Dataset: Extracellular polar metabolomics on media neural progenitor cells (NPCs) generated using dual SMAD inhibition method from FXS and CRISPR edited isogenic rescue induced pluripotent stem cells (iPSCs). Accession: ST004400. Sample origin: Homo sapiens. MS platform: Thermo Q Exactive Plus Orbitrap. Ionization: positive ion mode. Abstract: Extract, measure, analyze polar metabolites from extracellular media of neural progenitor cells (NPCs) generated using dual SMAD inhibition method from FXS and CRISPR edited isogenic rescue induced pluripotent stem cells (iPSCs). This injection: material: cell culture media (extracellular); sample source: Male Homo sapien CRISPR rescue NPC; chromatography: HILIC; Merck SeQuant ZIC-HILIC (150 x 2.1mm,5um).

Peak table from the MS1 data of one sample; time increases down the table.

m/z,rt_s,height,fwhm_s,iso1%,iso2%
107.107,710,3.4e4,14,-,-
97.029,711,4.5e4,27,-,-
172.169,711,4.2e4,27,-,-
181.031,713,1.2e5,81,-,-
268.118,713,4.6e4,9,-,-
206.067,713,4.2e4,29,-,-
150.103,713,3.4e4,7,-,-
351.937,714,4.5e4,26,-,-
101.116,714,3.9e4,17,-,-
154.050,716,4.2e4,10,-,-
199.983,716,3.8e4,17,-,-
132.089,717,3.7e4,10,-,-
296.045,717,2.8e4,7,-,-
150.077,718,1.3e5,22,-,-
118.082,718,8.5e4,30,-,-
120.972,718,5.7e4,68,-,-
133.079,718,4.5e4,42,-,-
278.903,718,3.6e4,20,-,-
88.080,720,7.9e4,10,-,-
190.097,720,4.6e4,23,-,-
258.916,720,4.4e4,12,-,-
208.133,720,3.9e4,12,-,-
177.095,720,3.4e4,19,-,-
198.112,720,3.2e4,10,-,-
203.102,720,3.1e4,13,-,-
126.103,721,3.7e5,25,-,-
91.055,721,1.2e5,26,-,-
71.061,721,5.2e4,54,-,-
152.082,721,4.7e4,39,-,-
195.974,721,4.5e4,67,-,-
137.107,721,4.0e4,14,-,-
225.144,721,2.9e4,12,-,-
128.954,723,1.8e5,78,-,-
142.052,723,4.9e4,52,-,-
167.093,723,4.7e4,39,-,-
179.154,723,4.4e4,9,-,-
168.102,723,3.6e4,12,-,-
114.128,724,6.4e4,151,-,-
150.055,724,5.7e4,65,-,-
277.960,724,4.2e4,16,-,-
198.949,724,3.9e4,16,-,-
156.065,724,3.6e4,27,-,-
208.108,724,3.5e4,7,-,-
100.040,724,3.4e4,13,-,-
112.040,726,4.9e4,52,-,-
210.133,726,3.8e4,17,-,-
136.950,726,3.2e4,20,-,-
155.982,727,7.8e4,82,-,-
375.937,727,5.7e4,55,-,-
275.091,727,4.7e4,49,-,-
123.060,727,4.2e4,14,-,-
174.102,727,4.2e4,17,-,-
158.986,727,4.0e4,13,-,-
132.113,727,3.0e4,10,-,-
133.133,727,2.9e4,13,-,-
140.070,729,9.4e4,69,-,-
94.045,729,6.1e4,87,-,-
91.055,730,1.1e5,9,-,-
143.048,730,8.4e4,90,-,-
237.163,730,4.9e4,68,-,-
148.060,730,4.8e4,32,-,-
279.101,730,3.5e4,23,-,-
190.155,730,3.4e4,16,-,-
208.133,731,4.8e4,14,-,-
186.076,731,4.2e4,14,-,-
150.103,731,3.9e4,12,-,-
183.028,731,3.3e4,14,-,-
122.096,733,4.6e4,42,-,-
147.084,733,3.8e4,22,-,-
150.077,734,1.4e5,43,-,-
87.044,734,3.6e4,26,-,-
452.880,736,5.6e4,68,-,-
277.061,736,5.5e4,54,-,-
169.133,736,5.0e4,81,-,-
186.196,737,6.7e4,14,-,-
122.086,737,3.8e4,9,-,-
192.098,737,3.6e4,19,-,-
128.107,739,4.3e4,13,-,-
140.126,739,4.1e4,17,-,-
84.012,739,3.7e4,25,-,-
110.073,739,3.6e4,17,-,-
74.099,740,5.1e4,22,-,-
212.105,742,8.8e4,14,-,-
118.091,742,8.4e4,66,-,-
105.106,742,8.3e4,39,-,-
249.067,742,6.1e4,12,-,-
123.060,742,4.8e4,9,-,-
185.165,742,4.7e4,12,-,-
128.071,743,5.1e5,9,-,-
126.103,743,3.4e5,17,-,-
209.075,744,1.9e5,30,-,-
264.191,744,1.6e5,196,-,-
147.106,744,1.3e5,19,-,-
188.139,744,7.4e4,56,-,-
146.165,746,4.5e5,244,-,-
413.164,746,1.0e5,17,-,-
255.155,746,9.9e4,20,-,-
200.092,746,5.7e4,27,-,-
383.217,746,5.3e4,68,-,-
172.112,746,4.8e4,12,-,-
